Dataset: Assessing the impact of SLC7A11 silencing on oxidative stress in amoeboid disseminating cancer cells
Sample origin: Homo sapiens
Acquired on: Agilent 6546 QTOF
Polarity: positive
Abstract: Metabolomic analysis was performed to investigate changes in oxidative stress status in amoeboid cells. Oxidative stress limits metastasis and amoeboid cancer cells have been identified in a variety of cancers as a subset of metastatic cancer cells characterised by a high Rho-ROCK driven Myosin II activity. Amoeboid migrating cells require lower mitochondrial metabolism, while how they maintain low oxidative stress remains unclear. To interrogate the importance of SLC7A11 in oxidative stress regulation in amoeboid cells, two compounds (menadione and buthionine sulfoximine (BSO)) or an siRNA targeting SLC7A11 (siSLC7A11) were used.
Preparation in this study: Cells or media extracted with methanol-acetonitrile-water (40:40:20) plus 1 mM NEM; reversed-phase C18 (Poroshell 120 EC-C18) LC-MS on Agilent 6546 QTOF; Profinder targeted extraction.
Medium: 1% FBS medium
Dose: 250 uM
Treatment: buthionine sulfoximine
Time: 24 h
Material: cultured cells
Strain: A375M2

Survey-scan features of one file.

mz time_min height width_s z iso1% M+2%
155.081 7.68 6.7e4 9 - - -
101.078 7.68 5.6e4 8 - - -
139.086 7.68 5.2e4 7 1 7 -
703.127 7.68 4.7e4 5 1 27 -
439.111 7.68 4.6e4 5 1 23 -
100.082 7.68 4.5e4 9 1 9 -
128.070 7.69 1.0e5 10 1 8 -
204.038 7.69 5.8e4 11 1 7 -
230.047 7.71 3.3e5 5 1 11 5
247.073 7.71 3.2e5 5 1 12 9
201.068 7.71 2.0e5 5 1 12 5
158.026 7.71 1.3e5 5 1 8 -
184.042 7.71 7.1e4 5 1 11 -
202.052 7.71 6.1e4 5 1 12 14
212.036 7.71 5.5e4 5 - - -
209.091 7.73 1.6e6 7 1 12 1
227.101 7.73 1.1e6 9 1 12 2
295.089 7.73 8.0e5 6 1 13 2
126.054 7.73 6.3e5 8 1 8 1
130.049 7.73 3.4e5 7 1 6 2
583.153 7.73 9.3e4 5 1 28 -
143.081 7.73 7.4e4 12 1 8 -
195.112 7.74 5.8e6 6 1 12 1
263.099 7.74 2.7e6 6 1 14 2
241.117 7.74 1.3e6 6 1 12 2
255.096 7.74 9.8e5 7 1 13 2
273.107 7.74 7.5e5 6 1 13 2
156.065 7.74 2.4e5 7 1 9 -
376.146 7.74 1.5e5 5 1 21 -
503.209 7.74 9.0e4 5 1 28 -
487.017 7.74 8.7e4 7 1 18 5
354.164 7.74 8.4e4 5 1 20 -
167.081 7.74 6.7e4 6 1 10 -
311.054 7.74 5.1e4 6 - - -
213.122 7.74 5.0e4 6 1 14 -
396.259 7.79 5.1e6 5 1 22 3
197.127 7.79 8.5e5 5 1 11 1
200.138 7.79 1.2e5 5 1 12 -
254.185 7.79 6.3e4 6 - - -
155.117 7.79 5.6e4 6 - - -
124.075 7.79 5.3e4 5 - - -
155.081 7.81 9.9e4 6 - - -
122.096 7.81 8.6e4 6 1 10 -
160.075 7.83 1.3e5 4 1 11 -
330.128 7.83 6.3e4 6 1 16 -
253.115 7.83 5.2e4 5 1 9 -
230.047 7.84 3.9e5 5 1 12 4
247.073 7.84 2.6e5 5 1 12 6
201.068 7.84 1.9e5 5 1 10 6
322.135 7.84 1.6e5 5 1 16 -
158.026 7.84 1.1e5 5 1 8 7
325.185 7.84 1.0e5 5 1 19 -
212.036 7.84 7.5e4 5 1 11 -
113.005 7.84 6.0e4 5 1 7 -
202.052 7.84 5.2e4 5 - - -
184.042 7.84 5.0e4 5 - - -
327.115 7.86 1.6e5 4 1 19 -
313.081 7.86 1.0e5 4 1 15 -
305.133 7.86 6.3e4 4 1 16 -
286.175 7.86 5.2e4 4 1 17 -
295.089 7.88 1.8e6 5 1 14 2
227.101 7.88 1.6e6 6 1 12 2
209.091 7.88 1.6e6 6 1 11 1
273.107 7.88 8.0e5 6 1 13 2
255.096 7.88 6.6e5 6 1 12 -
181.096 7.88 4.5e5 6 1 11 1
156.065 7.88 1.6e5 6 1 9 -
110.059 7.88 1.0e5 17 - - -
487.016 7.88 9.9e4 6 1 17 4
143.081 7.88 8.3e4 6 1 8 -
583.153 7.88 5.6e4 4 1 28 -
311.054 7.88 5.2e4 6 1 18 -
277.078 7.88 4.9e4 7 1 16 -
317.070 7.88 4.7e4 6 1 14 -
408.259 7.89 1.9e6 5 1 24 4
240.169 7.89 1.3e5 5 1 15 -
299.120 7.89 9.4e4 6 1 14 -
169.096 7.91 1.0e5 6 1 12 -
397.206 7.93 2.0e6 6 1 22 4
209.127 7.93 4.8e5 6 1 12 1
419.188 7.93 2.9e5 5 1 22 4
428.285 7.93 6.1e4 16 1 27 7
328.098 7.95 7.5e4 7 1 18 4
273.143 7.95 7.1e4 5 1 13 -
295.125 7.96 2.0e5 5 1 16 -
200.091 7.96 8.4e4 5 1 14 -
183.112 7.96 7.7e4 14 1 11 -
396.259 7.98 3.1e6 7 1 24 3
257.055 7.98 1.6e6 6 1 9 5
235.073 7.98 2.1e5 7 1 11 6
491.122 7.98 1.8e5 5 1 21 11
190.016 7.98 1.8e5 7 1 8 5
325.185 7.98 1.3e5 7 1 23 3
110.023 7.98 9.0e4 5 1 8 -
379.232 7.98 7.8e4 8 1 23 -
198.073 8.00 1.6e5 5 1 10 -
302.194 8.03 5.5e4 4 1 17 -
214.917 8.05 1.5e5 75 - - -
264.144 8.05 9.1e4 5 1 16 -
158.960 8.05 7.2e4 18 - - -
485.356 8.05 4.5e4 5 1 30 -
390.880 8.06 4.6e4 73 - - -
328.098 8.08 6.8e4 5 1 15 -
429.232 8.08 5.0e4 6 1 26 -
468.279 8.10 8.7e4 5 1 28 -
295.125 8.10 6.3e4 5 1 16 -
195.112 8.11 3.4e6 5 1 12 1
578.364 8.11 3.3e6 6 1 33 7
241.117 8.11 1.0e6 5 1 13 2
263.099 8.11 8.0e5 5 1 13 2
254.185 8.11 1.6e5 6 1 19 2
198.072 8.11 9.1e4 5 - - -
213.122 8.11 7.0e4 5 1 12 -
142.085 8.11 5.5e4 5 1 9 -
285.081 8.11 5.3e4 5 1 15 -
313.222 8.13 6.3e4 4 1 20 -
217.103 8.15 1.8e5 4 1 8 -
120.080 8.20 9.1e6 6 1 10 -
103.054 8.20 2.5e6 6 1 10 1
107.048 8.20 5.7e5 6 1 9 -
166.085 8.20 4.4e5 6 1 10 1
105.044 8.20 3.9e5 6 1 8 -
131.048 8.20 2.0e5 6 1 11 -
119.072 8.20 1.1e5 5 - - -
105.069 8.20 9.7e4 6 1 10 -
102.046 8.20 7.5e4 6 - - -
379.995 8.20 7.4e4 6 1 13 -
188.067 8.20 7.3e4 4 1 14 -
118.064 8.20 7.0e4 6 - - -
149.059 8.20 6.7e4 6 1 13 -
121.064 8.20 6.3e4 6 1 12 -
200.091 8.23 8.7e4 4 1 10 -
273.143 8.23 5.6e4 4 1 13 -
295.125 8.25 5.5e4 5 - - -
453.316 8.28 1.6e6 5 1 27 4
254.185 8.28 1.7e5 5 1 18 -
197.127 8.28 7.9e4 5 1 15 -
242.099 8.30 3.8e6 5 1 11 2
220.117 8.30 3.6e5 5 1 11 2
461.208 8.30 3.5e5 5 1 21 4
202.106 8.30 1.4e5 5 1 12 -
184.096 8.30 9.7e4 5 1 12 -
258.064 8.30 9.3e4 5 1 13 -
264.080 8.30 8.5e4 5 1 12 -
434.026 8.30 7.9e4 5 1 14 -
477.173 8.30 7.0e4 4 1 17 -
196.906 8.38 1.0e5 73 1 2 -
118.920 8.38 7.0e4 47 - - -
485.356 8.40 5.2e4 5 1 28 -
468.279 8.41 4.6e4 5 1 30 -
434.140 8.43 3.3e5 5 - - -
302.194 8.43 2.0e5 5 1 18 3
201.068 8.43 1.1e5 5 1 10 6
435.136 8.43 9.8e4 5 1 17 5
158.026 8.43 5.1e4 5 - - -
465.316 8.45 1.9e6 5 1 27 4
477.316 8.45 4.4e5 5 1 28 5
252.169 8.45 1.2e5 5 1 15 -
169.096 8.45 7.0e4 5 1 10 -
254.185 8.45 6.8e4 5 1 16 -
295.127 8.46 6.9e5 5 1 15 2
277.116 8.46 1.5e5 5 1 18 -
259.106 8.46 1.3e5 5 1 18 -
269.055 8.48 1.4e5 7 1 14 5
202.016 8.48 7.9e4 6 1 10 4
433.137 8.55 1.8e6 5 1 20 6
455.118 8.55 3.2e5 5 1 21 6
304.094 8.55 2.3e5 5 1 15 5
358.105 8.55 1.2e5 5 1 21 5
201.068 8.55 1.1e5 5 - - -
158.026 8.55 5.5e4 5 1 8 -
287.068 8.55 5.4e4 5 1 16 -
647.046 8.55 4.7e4 5 1 25 10
198.072 8.56 1.4e5 4 1 9 -
126.054 8.56 1.0e5 6 1 8 -
521.305 8.56 7.6e4 5 1 33 7
258.168 8.58 5.1e4 5 1 13 -
261.129 8.63 6.3e5 5 1 11 2
232.153 8.65 8.9e4 5 - - -
384.770 8.65 5.5e4 6 2 57 -
295.138 8.66 1.2e5 9 1 18 -
136.061 8.66 1.0e5 5 1 7 -
327.153 8.66 6.0e4 4 1 20 -
235.118 8.66 5.0e4 9 1 16 -
298.095 8.68 6.8e4 5 1 17 6
275.158 8.70 6.9e4 5 1 16 -
229.153 8.70 6.1e4 5 1 16 -
286.174 8.70 5.3e4 5 1 15 -
297.140 8.71 8.7e4 5 1 16 -
176.970 8.71 5.8e4 47 - - -
295.092 8.73 9.1e4 5 1 19 3
275.108 8.73 6.6e4 5 1 12 -
232.153 8.80 6.8e5 4 1 12 2
173.080 8.80 8.4e4 4 1 8 -
255.096 8.80 5.9e4 31 1 17 -
360.199 8.81 5.1e4 5 1 19 -
277.078 8.83 1.5e5 27 1 15 -
209.091 8.83 6.1e4 35 1 14 -
706.224 8.85 5.1e4 5 - - -
295.127 8.86 1.3e5 5 1 18 3
